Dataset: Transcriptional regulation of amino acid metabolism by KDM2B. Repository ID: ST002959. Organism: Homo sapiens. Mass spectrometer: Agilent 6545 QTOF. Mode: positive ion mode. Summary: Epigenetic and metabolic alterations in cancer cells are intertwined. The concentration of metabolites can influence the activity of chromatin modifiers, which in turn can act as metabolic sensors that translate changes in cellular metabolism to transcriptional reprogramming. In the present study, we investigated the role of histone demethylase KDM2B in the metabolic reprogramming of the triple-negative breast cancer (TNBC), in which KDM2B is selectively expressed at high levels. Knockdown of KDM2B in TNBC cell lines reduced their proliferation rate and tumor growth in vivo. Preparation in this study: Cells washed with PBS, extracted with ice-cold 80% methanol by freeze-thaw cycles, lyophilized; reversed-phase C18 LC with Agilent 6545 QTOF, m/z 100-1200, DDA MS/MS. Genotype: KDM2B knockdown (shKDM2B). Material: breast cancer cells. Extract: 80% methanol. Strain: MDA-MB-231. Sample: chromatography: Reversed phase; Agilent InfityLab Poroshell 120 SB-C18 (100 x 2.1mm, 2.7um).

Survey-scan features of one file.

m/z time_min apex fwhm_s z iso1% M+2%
191.179 14.75 2.4e5 6 - - -
209.190 14.75 2.0e5 4 - - -
220.205 14.76 4.1e5 5 - - -
153.127 14.76 1.9e5 6 - - -
294.206 14.79 8.4e5 4 - - -
271.132 14.79 8.0e5 4 1 20 -
221.116 14.79 2.8e5 4 - - -
299.221 14.79 2.7e5 4 - - -
289.085 14.79 2.6e5 5 - - -
302.231 14.79 2.2e5 6 - - -
322.237 14.79 1.9e5 3 - - -
285.205 14.80 4.6e5 6 - - -
267.194 14.80 4.1e5 8 1 15 -
262.200 14.80 3.9e5 6 - - -
376.269 14.82 4.8e5 9 1 21 -
211.169 14.82 4.5e5 16 1 17 -
310.201 14.82 3.4e5 4 - - -
359.242 14.82 2.4e5 8 - - -
133.079 14.83 1.3e6 137 - - -
269.258 14.83 4.0e5 13 - - -
176.093 14.83 1.8e5 22 - - -
320.242 14.84 2.0e5 13 - - -
423.288 14.84 1.6e5 4 - - -
335.196 14.85 2.1e5 4 1 33 -
89.079 14.85 2.1e5 5 - - -
352.222 14.85 1.9e5 3 - - -
483.142 14.86 1.2e6 4 1 36 8
276.216 14.86 3.9e5 5 - - -
272.258 14.86 2.4e5 5 - - -
205.158 14.86 1.7e5 4 - - -
287.221 14.87 5.0e5 5 - - -
273.205 14.87 2.2e5 5 - - -
259.189 14.87 2.1e5 5 - - -
188.129 14.89 1.5e5 31 - - -
297.242 14.90 3.1e5 17 1 19 -
322.201 14.90 2.3e5 5 - - -
291.195 14.93 3.0e5 5 1 23 -
302.138 14.93 1.6e5 4 - - -
354.284 14.96 5.1e5 4 1 18 10
272.221 14.96 2.3e5 5 - - -
114.091 14.97 2.6e5 25 - - -
209.153 14.97 1.9e5 10 - - -
302.305 14.98 1.1e6 4 1 18 -
421.127 14.98 3.8e5 5 1 25 -
283.274 14.98 3.5e5 3 - - -
221.116 14.99 8.7e5 5 1 13 -
240.232 14.99 3.9e5 5 - - -
203.106 15.00 1.1e6 4 1 16 -
294.206 15.00 1.0e6 4 - - -
166.985 15.00 6.6e5 66 - - -
297.289 15.00 3.7e5 7 - - -
322.237 15.00 3.2e5 4 1 24 -
310.201 15.00 2.4e5 6 - - -
238.143 15.00 2.3e5 4 - - -
239.211 15.01 8.7e5 10 - - -
372.136 15.01 8.2e5 4 1 22 -
293.174 15.01 4.3e5 5 - - -
344.104 15.02 8.3e5 4 1 18 -
400.167 15.02 1.8e5 4 - - -
186.185 15.04 1.5e6 5 - - -
269.211 15.04 4.5e5 4 - - -
313.236 15.04 4.3e5 13 1 22 -
267.268 15.04 2.4e5 22 - - -
223.063 15.05 6.2e5 47 - - -
270.242 15.06 4.7e5 6 - - -
305.174 15.07 9.0e5 7 1 21 -
322.201 15.07 4.4e5 8 1 20 -
350.232 15.07 1.7e5 7 - - -
269.258 15.08 1.3e6 4 - - -
242.284 15.08 1.3e6 4 - - -
470.274 15.08 1.1e6 4 1 24 -
404.264 15.08 2.9e5 6 - - -
111.080 15.08 2.0e5 121 - - -
234.161 15.09 8.1e5 4 - - -
336.105 15.09 2.4e5 5 - - -
329.153 15.09 1.9e5 4 - - -
301.176 15.11 8.8e5 4 1 21 -
365.140 15.11 4.6e5 5 - - -
379.120 15.11 3.1e5 4 - - -
620.364 15.11 3.0e5 4 1 35 -
310.237 15.11 2.1e5 4 - - -
363.147 15.11 1.6e5 4 - - -
298.346 15.12 1.6e6 4 1 23 -
332.118 15.12 7.3e5 47 - - -
318.300 15.13 7.2e5 5 - - -
485.123 15.13 2.0e5 5 1 39 -
483.143 15.14 1.8e5 6 - - -
199.180 15.15 7.4e5 122 - - -
345.226 15.15 5.1e5 4 - - -
362.253 15.15 5.0e5 5 1 21 -
343.154 15.15 1.7e5 4 - - -
221.153 15.15 1.5e5 5 - - -
227.200 15.16 4.6e5 15 - - -
241.227 15.16 2.3e5 20 - - -
286.237 15.16 2.1e5 7 - - -
315.092 15.16 1.9e5 40 - - -
285.242 15.16 1.7e5 6 - - -
333.118 15.18 1.6e5 43 - - -
449.099 15.19 4.9e5 5 1 26 -
527.042 15.19 3.5e5 4 1 33 -
